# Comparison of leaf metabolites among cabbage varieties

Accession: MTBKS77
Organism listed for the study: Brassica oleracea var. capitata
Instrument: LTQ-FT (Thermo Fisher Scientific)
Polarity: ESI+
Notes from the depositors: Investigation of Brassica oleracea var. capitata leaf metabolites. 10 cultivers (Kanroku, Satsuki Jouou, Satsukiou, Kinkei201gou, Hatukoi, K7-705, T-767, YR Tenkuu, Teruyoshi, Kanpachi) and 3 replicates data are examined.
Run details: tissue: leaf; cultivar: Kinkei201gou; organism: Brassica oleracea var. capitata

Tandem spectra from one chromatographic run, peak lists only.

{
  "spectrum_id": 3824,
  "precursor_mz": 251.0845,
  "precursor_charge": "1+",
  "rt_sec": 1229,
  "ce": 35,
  "ms2": [[130.075, 100]]
}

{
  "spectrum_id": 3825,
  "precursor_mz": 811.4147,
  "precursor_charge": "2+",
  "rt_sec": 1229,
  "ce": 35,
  "ms2": [[665.893, 6], [666.512, 10], [679.836, 32], [680.483, 43], [681.528, 4], [722.638, 15], [723.497, 7], [727.797, 6], [736.349, 65], [737.004, 100], [737.992, 5], [788.383, 28], [793.267, 11], [794.011, 7], [802.127, 5], [1065.565, 7], [1066.523, 6], [1164.538, 17], [1165.558, 14], [1166.572, 7], [1221.628, 7], [1222.613, 9]]
}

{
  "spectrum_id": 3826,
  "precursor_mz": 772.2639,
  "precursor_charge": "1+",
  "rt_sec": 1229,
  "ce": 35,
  "ms2": [[266.119, 19], [322.155, 16], [369.006, 18], [436.213, 32], [520.926, 55], [527.409, 19], [528.942, 20], [559.281, 28], [592.260, 16], [609.838, 44], [624.897, 39], [638.172, 23], [640.233, 13], [642.999, 21], [659.604, 100], [674.527, 17], [675.241, 23], [726.352, 17], [727.955, 22], [753.651, 39], [754.504, 68], [756.056, 27]]
}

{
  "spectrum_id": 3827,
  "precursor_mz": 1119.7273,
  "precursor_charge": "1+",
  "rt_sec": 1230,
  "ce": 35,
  "ms2": [[711.630, 85], [725.374, 100], [801.519, 69], [835.120, 36], [898.426, 49], [974.910, 43], [979.548, 43], [988.962, 32], [1033.805, 30], [1101.195, 58]]
}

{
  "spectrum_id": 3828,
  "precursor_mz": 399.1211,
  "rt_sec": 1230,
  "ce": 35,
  "ms2": [[130.064, 19], [132.004, 4], [144.074, 4], [177.059, 4], [201.241, 4], [205.170, 5], [236.977, 100], [247.225, 5], [251.238, 7], [254.279, 5], [284.246, 5], [292.989, 3], [307.069, 7], [324.894, 4], [337.215, 8], [352.707, 5], [365.343, 4], [371.214, 4], [381.165, 4]]
}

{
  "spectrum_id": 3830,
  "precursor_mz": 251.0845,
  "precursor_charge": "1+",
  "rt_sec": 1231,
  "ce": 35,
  "ms2": [[130.114, 100]]
}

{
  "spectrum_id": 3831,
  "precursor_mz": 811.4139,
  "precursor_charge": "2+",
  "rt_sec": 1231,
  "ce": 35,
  "ms2": [[456.113, 4], [665.805, 5], [666.411, 10], [680.169, 51], [680.987, 10], [722.689, 10], [727.693, 4], [736.644, 100], [737.466, 25], [787.858, 6], [788.494, 17], [793.121, 8], [794.087, 6], [801.780, 4], [1065.471, 6], [1066.558, 7], [1164.551, 11], [1165.527, 15], [1166.627, 4], [1221.556, 6], [1222.596, 6]]
}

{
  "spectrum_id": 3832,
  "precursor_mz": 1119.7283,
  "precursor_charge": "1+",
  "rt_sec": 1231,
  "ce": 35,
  "ms2": [[332.218, 18], [339.172, 13], [552.656, 20], [730.745, 44], [851.629, 7], [877.833, 6], [895.292, 9], [990.280, 26], [1066.976, 100], [1083.308, 38], [1101.416, 17], [1102.292, 16], [1105.341, 55]]
}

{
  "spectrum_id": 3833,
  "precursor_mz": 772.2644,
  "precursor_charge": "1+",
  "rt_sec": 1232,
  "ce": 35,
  "ms2": [[327.971, 45], [368.968, 19], [381.098, 31], [428.241, 43], [440.248, 21], [495.403, 16], [545.284, 30], [549.187, 16], [559.508, 21], [610.093, 75], [624.489, 33], [626.053, 27], [657.297, 26], [660.310, 71], [662.412, 36], [723.198, 62], [738.071, 24], [741.642, 100], [745.123, 35], [750.397, 32], [753.480, 14], [754.508, 74]]
}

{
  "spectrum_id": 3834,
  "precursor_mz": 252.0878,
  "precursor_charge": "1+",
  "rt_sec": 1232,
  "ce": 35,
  "ms2": [[130.056, 52], [131.100, 100], [207.193, 28], [211.064, 52], [229.012, 13], [236.078, 6]]
}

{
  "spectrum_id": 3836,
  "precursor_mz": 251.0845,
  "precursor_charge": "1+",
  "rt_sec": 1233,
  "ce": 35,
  "ms2": [[130.162, 100], [205.011, 3], [210.055, 5], [233.129, 8], [235.034, 9]]
}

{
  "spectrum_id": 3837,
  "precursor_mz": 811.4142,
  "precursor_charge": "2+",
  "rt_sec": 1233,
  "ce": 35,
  "ms2": [[308.238, 4], [666.151, 14], [679.750, 21], [680.458, 34], [722.365, 5], [723.092, 12], [728.411, 4], [736.657, 100], [737.456, 22], [788.240, 22], [788.956, 4], [793.604, 10], [801.787, 5], [1065.573, 7], [1066.556, 5], [1164.503, 13], [1165.509, 13], [1166.504, 4], [1221.563, 5], [1222.557, 6]]
}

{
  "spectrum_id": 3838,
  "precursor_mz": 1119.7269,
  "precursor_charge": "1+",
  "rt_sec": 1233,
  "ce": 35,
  "ms2": [[622.585, 11], [666.348, 46], [682.118, 36], [748.915, 93], [819.203, 38], [948.524, 71], [958.256, 52], [979.018, 60], [1004.519, 21], [1056.882, 100], [1065.159, 23], [1091.678, 18], [1101.301, 27]]
}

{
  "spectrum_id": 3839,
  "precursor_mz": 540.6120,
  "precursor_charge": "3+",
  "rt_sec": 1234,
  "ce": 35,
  "ms2": [[186.201, 14], [211.129, 21], [278.301, 14], [395.189, 19], [400.298, 35], [447.272, 45], [459.652, 41], [476.024, 70], [480.458, 87], [482.361, 100], [493.483, 47], [507.195, 14], [521.955, 57], [616.082, 43], [644.010, 73], [661.821, 36], [684.999, 27], [736.450, 82], [795.618, 22]]
}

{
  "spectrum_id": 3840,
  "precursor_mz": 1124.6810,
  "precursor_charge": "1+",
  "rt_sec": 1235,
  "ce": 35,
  "ms2": [[994.601, 6], [995.590, 7], [1038.578, 4], [1065.679, 94], [1066.634, 100], [1095.675, 4], [1096.669, 4], [1105.637, 19], [1106.627, 25]]
}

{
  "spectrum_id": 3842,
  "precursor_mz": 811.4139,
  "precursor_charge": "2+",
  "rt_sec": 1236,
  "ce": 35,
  "ms2": [[665.863, 6], [666.513, 6], [680.135, 48], [680.915, 6], [722.676, 12], [727.631, 4], [736.606, 100], [737.468, 18], [788.146, 17], [789.020, 4], [793.171, 5], [802.145, 5], [994.466, 4], [1065.500, 5], [1066.486, 4], [1164.574, 14], [1165.578, 10], [1166.583, 4], [1221.566, 6], [1222.578, 4]]
}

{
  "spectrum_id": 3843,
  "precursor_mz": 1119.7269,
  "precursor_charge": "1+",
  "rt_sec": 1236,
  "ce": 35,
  "ms2": [[602.838, 12], [634.558, 11], [784.085, 8], [796.343, 4], [823.191, 23], [866.398, 12], [877.075, 21], [884.621, 26], [934.916, 8], [946.854, 13], [957.234, 19], [1005.920, 4], [1016.910, 15], [1056.854, 100], [1091.799, 19], [1102.803, 11]]
}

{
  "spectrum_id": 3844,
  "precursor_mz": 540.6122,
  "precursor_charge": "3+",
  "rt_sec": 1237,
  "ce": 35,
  "ms2": [[265.202, 25], [310.013, 10], [327.266, 9], [356.166, 10], [358.727, 12], [411.354, 12], [426.602, 8], [449.303, 16], [459.399, 29], [474.003, 31], [481.469, 12], [482.480, 100], [483.649, 36], [487.059, 8], [491.244, 14], [497.114, 12], [510.043, 25], [512.325, 40], [523.250, 37], [659.041, 11], [736.550, 78], [897.780, 12]]
}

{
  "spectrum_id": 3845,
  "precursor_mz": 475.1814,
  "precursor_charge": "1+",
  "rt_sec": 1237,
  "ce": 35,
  "ms2": [[188.229, 9], [195.058, 25], [230.963, 11], [281.095, 21], [313.181, 12], [317.298, 9], [326.115, 10], [344.129, 14], [346.205, 11], [369.262, 45], [381.205, 14], [385.292, 9], [392.128, 11], [393.298, 15], [411.134, 20], [421.136, 9], [423.248, 11], [428.049, 12], [431.164, 13], [439.267, 9], [457.128, 100], [464.415, 26]]
}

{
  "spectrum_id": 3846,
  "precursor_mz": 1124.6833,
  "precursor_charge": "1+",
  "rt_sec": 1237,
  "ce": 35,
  "ms2": [[994.593, 7], [995.552, 7], [1038.620, 4], [1065.659, 77], [1066.616, 100], [1096.767, 5], [1105.673, 19], [1106.676, 25]]
}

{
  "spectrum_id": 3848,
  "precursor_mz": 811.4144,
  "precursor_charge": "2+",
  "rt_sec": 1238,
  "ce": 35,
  "ms2": [[308.182, 3], [666.083, 14], [680.053, 43], [680.972, 7], [722.690, 11], [727.730, 3], [736.633, 100], [737.449, 18], [788.146, 20], [788.981, 3], [793.610, 6], [801.728, 5], [994.476, 4], [1065.492, 7], [1066.499, 4], [1164.521, 16], [1165.559, 10], [1221.606, 6], [1222.592, 4]]
}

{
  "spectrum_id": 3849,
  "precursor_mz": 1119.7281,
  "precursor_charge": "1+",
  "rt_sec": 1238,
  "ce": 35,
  "ms2": [[763.378, 25], [834.180, 25], [893.520, 37], [918.286, 20], [920.083, 16], [923.567, 49], [957.239, 100], [962.582, 26], [1008.400, 56], [1081.889, 68], [1091.855, 25]]
}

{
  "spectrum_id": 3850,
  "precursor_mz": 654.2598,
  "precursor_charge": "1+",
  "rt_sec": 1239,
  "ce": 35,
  "ms2": [[281.242, 11], [410.078, 3], [411.169, 5], [439.262, 23], [442.228, 9], [457.049, 100], [474.405, 10], [475.138, 7], [555.951, 7], [572.841, 4], [608.291, 16], [622.185, 5], [626.418, 4], [636.346, 5]]
}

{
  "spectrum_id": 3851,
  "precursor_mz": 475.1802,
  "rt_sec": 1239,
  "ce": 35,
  "ms2": [[230.900, 51], [263.093, 26], [285.253, 25], [304.322, 22], [309.264, 33], [313.237, 33], [339.100, 23], [353.098, 13], [357.036, 28], [359.358, 20], [383.927, 34], [385.096, 82], [388.221, 50], [397.105, 19], [420.984, 40], [426.269, 17], [439.291, 35], [439.915, 14], [442.135, 14], [455.340, 15], [456.988, 100], [457.978, 28]]
}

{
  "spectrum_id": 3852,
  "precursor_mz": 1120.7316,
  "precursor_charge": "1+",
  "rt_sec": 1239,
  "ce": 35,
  "ms2": [[387.456, 24], [609.731, 12], [615.352, 29], [657.843, 21], [691.526, 26], [723.297, 14], [765.355, 63], [792.451, 47], [834.457, 48], [863.906, 16], [878.020, 72], [890.095, 48], [892.370, 23], [948.991, 48], [964.391, 25], [990.123, 100], [1007.089, 33], [1007.741, 42], [1010.879, 28], [1050.201, 25], [1055.731, 54], [1093.711, 46]]
}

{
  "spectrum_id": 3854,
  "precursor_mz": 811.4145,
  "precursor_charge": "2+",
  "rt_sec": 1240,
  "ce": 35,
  "ms2": [[666.110, 14], [679.807, 33], [680.487, 47], [681.400, 4], [722.693, 17], [728.141, 8], [736.324, 66], [737.030, 100], [738.021, 6], [788.201, 27], [789.108, 6], [792.719, 5], [793.544, 10], [801.632, 8], [994.369, 4], [1065.546, 8], [1066.579, 6], [1164.546, 19], [1165.618, 16], [1166.701, 4], [1221.605, 6], [1222.613, 7]]
}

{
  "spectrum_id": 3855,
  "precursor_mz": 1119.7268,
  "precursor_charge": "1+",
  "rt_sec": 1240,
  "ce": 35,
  "ms2": [[347.066, 29], [609.185, 28], [811.468, 13], [826.135, 28], [887.702, 9], [899.305, 45], [957.242, 42], [1050.595, 21], [1057.180, 39], [1101.187, 100], [1102.693, 67], [1105.343, 8]]
}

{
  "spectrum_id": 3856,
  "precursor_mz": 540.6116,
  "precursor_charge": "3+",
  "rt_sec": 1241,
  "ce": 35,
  "ms2": [[190.871, 33], [219.149, 86], [221.139, 26], [236.492, 79], [237.226, 34], [265.067, 54], [327.106, 28], [394.346, 28], [440.234, 18], [460.238, 18], [465.822, 20], [472.222, 28], [482.418, 71], [483.381, 37], [517.143, 35], [522.309, 32], [523.227, 19], [727.909, 25], [736.359, 100], [744.683, 38], [827.570, 42], [992.791, 19]]
}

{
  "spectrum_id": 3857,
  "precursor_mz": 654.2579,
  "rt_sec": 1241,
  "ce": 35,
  "ms2": [[195.161, 5], [281.248, 13], [298.759, 9], [320.222, 4], [333.911, 3], [375.853, 4], [422.269, 3], [441.103, 6], [442.254, 15], [457.123, 100], [461.928, 6], [474.222, 11], [475.017, 9], [481.213, 5], [492.897, 8], [506.237, 6], [513.467, 5], [607.121, 8], [608.318, 43], [618.924, 4], [622.458, 10], [644.460, 7]]
}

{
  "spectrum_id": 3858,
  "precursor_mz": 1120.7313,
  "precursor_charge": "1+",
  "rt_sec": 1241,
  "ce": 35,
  "ms2": [[382.760, 22], [502.523, 15], [540.232, 19], [738.304, 9], [758.065, 21], [778.420, 16], [808.619, 25], [835.970, 21], [875.662, 11], [890.228, 27], [897.437, 11], [940.312, 21], [965.043, 9], [972.431, 12], [990.030, 100], [994.690, 14], [1007.866, 37], [1010.613, 14], [1035.067, 28], [1054.377, 27], [1084.081, 23], [1093.703, 9]]
}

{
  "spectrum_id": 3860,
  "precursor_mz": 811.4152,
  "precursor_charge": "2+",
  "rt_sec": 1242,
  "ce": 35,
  "ms2": [[439.178, 3], [665.680, 6], [666.495, 13], [680.191, 56], [681.039, 20], [722.760, 11], [723.541, 5], [728.029, 8], [736.758, 100], [737.427, 28], [788.312, 20], [788.975, 11], [793.473, 11], [794.456, 4], [802.132, 5], [995.480, 5], [1065.454, 5], [1066.563, 8], [1164.580, 11], [1165.616, 22], [1166.618, 6], [1222.495, 8]]
}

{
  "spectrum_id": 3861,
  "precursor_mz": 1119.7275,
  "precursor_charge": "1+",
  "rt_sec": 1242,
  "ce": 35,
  "ms2": [[583.220, 81], [596.166, 18], [640.311, 11], [658.255, 29], [762.930, 36], [795.244, 37], [810.794, 32], [832.956, 9], [880.141, 38], [887.926, 21], [939.537, 16], [962.542, 11], [1008.560, 22], [1056.880, 100], [1061.922, 49], [1091.768, 17], [1101.093, 17]]
}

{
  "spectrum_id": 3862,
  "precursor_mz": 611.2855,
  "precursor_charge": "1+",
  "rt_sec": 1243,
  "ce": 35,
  "ms2": [[195.082, 15], [196.199, 6], [236.208, 6], [237.165, 4], [365.295, 6], [366.290, 13], [367.341, 3], [368.283, 6], [369.237, 10], [397.299, 44], [398.263, 100], [399.277, 15], [436.224, 6], [437.245, 14], [448.246, 43], [449.225, 99], [450.280, 17], [578.291, 34], [579.348, 7], [592.241, 3], [593.230, 5]]
}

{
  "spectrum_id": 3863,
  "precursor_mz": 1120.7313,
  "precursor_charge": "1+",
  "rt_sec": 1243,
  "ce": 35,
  "ms2": [[566.159, 15], [604.371, 25], [684.437, 32], [778.060, 30], [801.449, 34], [834.054, 37], [835.388, 36], [877.875, 26], [879.234, 19], [890.015, 44], [912.617, 17], [964.501, 78], [966.804, 27], [989.381, 39], [990.052, 100], [1007.792, 24], [1008.558, 48], [1010.502, 36], [1087.979, 32], [1093.116, 38], [1093.720, 42], [1102.236, 25]]
}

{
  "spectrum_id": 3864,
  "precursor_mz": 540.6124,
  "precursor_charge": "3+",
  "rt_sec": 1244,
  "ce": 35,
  "ms2": [[189.267, 24], [200.449, 30], [207.058, 38], [219.175, 100], [283.351, 26], [286.105, 39], [298.936, 37], [307.904, 22], [339.191, 45], [390.753, 30], [419.310, 48], [441.186, 39], [447.200, 32], [487.984, 45], [496.475, 25], [497.306, 32], [509.164, 36], [522.031, 30], [524.576, 28], [736.224, 62], [739.123, 42], [810.992, 22]]
}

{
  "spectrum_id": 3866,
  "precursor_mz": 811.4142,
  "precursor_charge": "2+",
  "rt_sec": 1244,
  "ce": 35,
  "ms2": [[666.111, 14], [679.828, 23], [680.499, 31], [722.369, 4], [723.075, 12], [727.908, 4], [736.626, 100], [737.457, 21], [788.207, 17], [788.924, 6], [793.191, 7], [793.950, 7], [801.757, 6], [994.475, 4], [1065.492, 7], [1066.476, 6], [1164.581, 14], [1165.567, 12], [1166.589, 3], [1221.570, 7], [1222.574, 6]]
}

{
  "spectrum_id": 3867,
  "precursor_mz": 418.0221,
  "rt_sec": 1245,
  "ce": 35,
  "ms2": [[288.874, 14], [339.045, 100]]
}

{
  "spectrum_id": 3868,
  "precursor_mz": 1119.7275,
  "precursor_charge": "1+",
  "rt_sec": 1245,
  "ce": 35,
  "ms2": [[391.266, 28], [460.966, 35], [615.685, 8], [665.781, 9], [714.333, 10], [722.186, 19], [828.464, 43], [833.191, 25], [843.831, 10], [864.555, 100], [935.305, 11], [948.526, 9], [972.578, 37], [1032.431, 88], [1040.167, 67]]
}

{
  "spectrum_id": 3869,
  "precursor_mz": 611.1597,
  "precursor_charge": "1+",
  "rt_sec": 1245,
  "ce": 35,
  "ms2": [[195.119, 13], [196.084, 6], [236.183, 6], [237.162, 3], [365.260, 6], [366.244, 15], [368.248, 6], [369.129, 11], [397.222, 43], [398.241, 100], [399.313, 16], [436.233, 7], [437.208, 12], [448.244, 39], [449.225, 100], [450.254, 15], [578.263, 35], [579.404, 5], [592.249, 4], [593.328, 5]]
}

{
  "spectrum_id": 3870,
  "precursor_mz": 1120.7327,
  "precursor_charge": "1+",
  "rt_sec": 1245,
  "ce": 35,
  "ms2": [[490.404, 6], [600.225, 12], [669.604, 9], [778.115, 26], [795.733, 15], [890.510, 18], [948.475, 10], [964.760, 19], [969.119, 6], [987.716, 30], [990.009, 98], [1002.508, 14], [1008.236, 61], [1046.943, 16], [1048.526, 15], [1077.718, 23], [1079.958, 19], [1088.791, 56], [1092.591, 47], [1093.469, 100]]
}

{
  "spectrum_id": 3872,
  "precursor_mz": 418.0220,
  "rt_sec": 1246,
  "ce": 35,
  "ms2": [[288.944, 13], [339.057, 100]]
}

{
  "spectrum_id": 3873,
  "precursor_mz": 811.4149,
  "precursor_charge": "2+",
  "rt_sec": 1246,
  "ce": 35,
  "ms2": [[666.185, 14], [667.102, 5], [680.182, 52], [681.059, 16], [722.879, 18], [727.715, 4], [736.262, 32], [736.981, 100], [737.921, 4], [788.291, 17], [788.962, 8], [793.677, 7], [801.876, 3], [994.516, 3], [995.466, 4], [1065.495, 6], [1066.537, 8], [1164.494, 10], [1165.495, 17], [1166.540, 5], [1221.561, 4], [1222.654, 7]]
}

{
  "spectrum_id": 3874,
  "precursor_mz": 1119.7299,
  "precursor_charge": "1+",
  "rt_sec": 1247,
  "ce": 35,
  "ms2": [[372.945, 37], [497.200, 10], [603.255, 12], [610.949, 7], [657.353, 23], [757.196, 41], [760.371, 21], [778.550, 63], [870.184, 8], [889.781, 100], [895.286, 7], [907.876, 27], [920.364, 14], [961.824, 58], [1046.594, 47], [1101.922, 15]]
}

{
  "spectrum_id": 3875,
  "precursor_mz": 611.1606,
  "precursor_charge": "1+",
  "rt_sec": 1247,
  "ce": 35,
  "ms2": [[195.103, 12], [196.164, 7], [236.173, 8], [237.168, 4], [365.255, 5], [366.209, 11], [367.222, 4], [368.206, 8], [369.202, 11], [397.371, 52], [398.264, 97], [399.245, 12], [436.302, 6], [437.226, 13], [448.256, 42], [449.242, 100], [450.248, 16], [578.268, 37], [579.393, 6], [592.357, 5], [593.346, 5]]
}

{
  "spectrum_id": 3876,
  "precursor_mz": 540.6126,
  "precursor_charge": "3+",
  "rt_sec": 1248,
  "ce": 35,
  "ms2": [[215.181, 25], [226.248, 77], [284.811, 59], [301.296, 33], [339.836, 79], [387.078, 23], [396.165, 65], [440.343, 27], [462.033, 75], [496.733, 29], [509.733, 47], [513.044, 45], [522.306, 25], [523.139, 69], [526.481, 65], [551.218, 30], [679.729, 23], [736.212, 48], [784.988, 100], [835.340, 33], [872.543, 30], [1193.618, 19]]
}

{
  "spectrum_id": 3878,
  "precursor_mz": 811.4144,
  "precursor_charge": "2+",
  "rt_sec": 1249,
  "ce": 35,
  "ms2": [[666.177, 13], [680.126, 52], [681.016, 12], [722.484, 5], [723.167, 8], [727.691, 3], [736.701, 100], [737.464, 26], [788.330, 16], [789.047, 5], [793.158, 5], [793.970, 5], [802.157, 5], [994.503, 4], [995.542, 3], [1065.520, 5], [1066.489, 5], [1164.562, 9], [1165.537, 12], [1166.588, 4], [1221.540, 4], [1222.473, 6]]
}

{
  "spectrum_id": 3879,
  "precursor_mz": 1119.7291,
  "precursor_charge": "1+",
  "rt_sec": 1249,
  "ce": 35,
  "ms2": [[464.277, 23], [681.310, 9], [691.963, 64], [788.293, 41], [903.478, 100], [932.928, 48], [954.361, 10], [963.634, 15], [1029.730, 22], [1069.333, 20], [1073.159, 37], [1102.161, 30]]
}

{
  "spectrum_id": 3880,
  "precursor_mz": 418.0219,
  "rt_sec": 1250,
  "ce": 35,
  "ms2": [[288.943, 14], [339.059, 100]]
}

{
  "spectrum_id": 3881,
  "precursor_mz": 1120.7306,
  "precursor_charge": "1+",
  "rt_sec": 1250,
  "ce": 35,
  "ms2": [[441.997, 16], [486.560, 21], [546.020, 22], [575.525, 21], [654.515, 13], [734.424, 32], [736.526, 7], [767.179, 46], [802.186, 18], [878.194, 14], [890.054, 18], [922.613, 14], [964.524, 31], [987.724, 22], [990.230, 100], [994.761, 22], [1007.758, 14], [1010.455, 64], [1093.430, 40]]
}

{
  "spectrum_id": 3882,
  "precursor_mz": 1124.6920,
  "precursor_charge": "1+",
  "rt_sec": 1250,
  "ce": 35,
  "ms2": [[994.554, 8], [995.584, 6], [1038.647, 5], [1065.640, 68], [1066.596, 100], [1096.665, 4], [1105.620, 16], [1106.614, 23]]
}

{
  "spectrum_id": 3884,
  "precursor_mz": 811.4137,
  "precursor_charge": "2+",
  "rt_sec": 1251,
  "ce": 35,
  "ms2": [[666.031, 10], [680.075, 49], [680.998, 9], [722.693, 12], [728.201, 4], [736.567, 100], [737.452, 16], [788.146, 19], [788.962, 3], [793.423, 5], [794.135, 3], [801.756, 6], [994.454, 5], [1065.557, 6], [1066.562, 4], [1164.555, 16], [1165.546, 10], [1166.648, 3], [1221.606, 7], [1222.554, 5]]
}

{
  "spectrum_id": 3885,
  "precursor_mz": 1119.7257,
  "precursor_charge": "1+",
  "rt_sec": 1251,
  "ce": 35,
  "ms2": [[763.727, 40], [775.935, 31], [834.151, 100]]
}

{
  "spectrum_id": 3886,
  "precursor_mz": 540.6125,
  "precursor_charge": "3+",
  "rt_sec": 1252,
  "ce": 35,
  "ms2": [[276.420, 11], [303.916, 16], [314.708, 6], [386.317, 15], [394.319, 7], [439.622, 5], [453.038, 35], [454.513, 55], [466.390, 6], [497.466, 26], [522.415, 27], [523.070, 18], [523.775, 9], [529.146, 50], [625.831, 39], [669.040, 21], [736.442, 100], [810.173, 17]]
}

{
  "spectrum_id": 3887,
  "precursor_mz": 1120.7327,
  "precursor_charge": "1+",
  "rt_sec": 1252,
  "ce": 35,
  "ms2": [[454.239, 6], [485.585, 17], [500.203, 13], [563.288, 9], [602.623, 14], [645.853, 24], [746.223, 3], [769.644, 22], [777.830, 27], [790.254, 3], [796.019, 17], [863.741, 6], [875.478, 46], [890.140, 6], [990.022, 100], [994.559, 13], [1010.556, 16], [1052.758, 11], [1062.774, 7], [1076.256, 8], [1093.703, 42], [1103.929, 9]]
}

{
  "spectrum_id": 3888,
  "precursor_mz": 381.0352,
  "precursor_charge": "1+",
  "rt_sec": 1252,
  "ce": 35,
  "ms2": [[311.919, 29], [312.960, 100]]
}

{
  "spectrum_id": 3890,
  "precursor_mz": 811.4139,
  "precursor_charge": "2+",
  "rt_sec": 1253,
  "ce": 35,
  "ms2": [[666.147, 15], [667.060, 6], [680.109, 68], [681.062, 16], [722.695, 16], [723.535, 6], [727.742, 5], [736.345, 60], [737.010, 100], [737.958, 5], [788.178, 23], [788.982, 6], [793.248, 9], [793.849, 7], [801.746, 6], [1065.498, 9], [1066.563, 6], [1164.529, 20], [1165.542, 12], [1166.592, 5], [1221.613, 6], [1222.558, 7]]
}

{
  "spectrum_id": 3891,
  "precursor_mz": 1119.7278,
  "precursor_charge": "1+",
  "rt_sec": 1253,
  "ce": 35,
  "ms2": [[661.410, 10], [720.708, 27], [811.931, 14], [990.940, 17], [1043.321, 96], [1055.661, 10], [1101.527, 100]]
}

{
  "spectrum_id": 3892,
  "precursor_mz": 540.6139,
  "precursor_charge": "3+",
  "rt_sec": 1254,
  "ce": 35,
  "ms2": [[180.308, 20], [205.259, 17], [227.154, 11], [310.181, 28], [368.072, 22], [375.165, 23], [376.340, 21], [379.286, 32], [426.737, 25], [452.638, 11], [466.368, 16], [476.726, 22], [479.399, 22], [480.097, 28], [482.305, 100], [512.621, 21], [520.260, 32], [522.028, 40], [524.450, 13], [557.349, 18], [586.877, 14], [737.018, 13]]
}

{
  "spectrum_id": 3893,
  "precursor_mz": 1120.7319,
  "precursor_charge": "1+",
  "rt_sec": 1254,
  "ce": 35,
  "ms2": [[560.660, 21], [596.494, 17], [620.370, 10], [641.179, 16], [675.379, 23], [706.804, 17], [778.174, 44], [781.726, 32], [801.727, 11], [819.074, 22], [836.359, 14], [878.548, 37], [964.512, 11], [970.064, 17], [989.931, 100], [992.398, 17], [994.823, 22], [1007.561, 56], [1010.690, 31], [1056.019, 11], [1093.516, 96], [1102.494, 15]]
}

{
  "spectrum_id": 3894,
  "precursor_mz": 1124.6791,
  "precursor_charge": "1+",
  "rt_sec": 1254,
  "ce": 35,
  "ms2": [[994.675, 4], [995.683, 5], [1038.629, 4], [1065.635, 58], [1066.633, 100], [1096.727, 3], [1105.645, 13], [1106.602, 24]]
}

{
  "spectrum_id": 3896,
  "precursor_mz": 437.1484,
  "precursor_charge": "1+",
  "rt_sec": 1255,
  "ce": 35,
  "ms2": [[308.092, 100]]
}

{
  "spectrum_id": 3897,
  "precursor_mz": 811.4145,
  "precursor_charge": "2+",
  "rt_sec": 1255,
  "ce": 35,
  "ms2": [[666.065, 18], [666.848, 5], [679.828, 35], [680.520, 48], [722.380, 7], [723.062, 14], [727.796, 5], [736.330, 68], [737.008, 100], [788.209, 27], [788.963, 5], [792.889, 6], [793.675, 11], [801.693, 8], [994.484, 5], [1065.562, 9], [1066.498, 7], [1164.554, 22], [1165.559, 18], [1166.566, 4], [1221.520, 7], [1222.561, 8]]
}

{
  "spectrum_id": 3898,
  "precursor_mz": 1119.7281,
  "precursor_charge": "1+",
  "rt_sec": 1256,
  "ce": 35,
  "ms2": [[490.364, 44], [669.423, 100], [900.972, 97], [987.126, 59], [1008.629, 19], [1055.232, 42], [1057.638, 49], [1104.565, 91]]
}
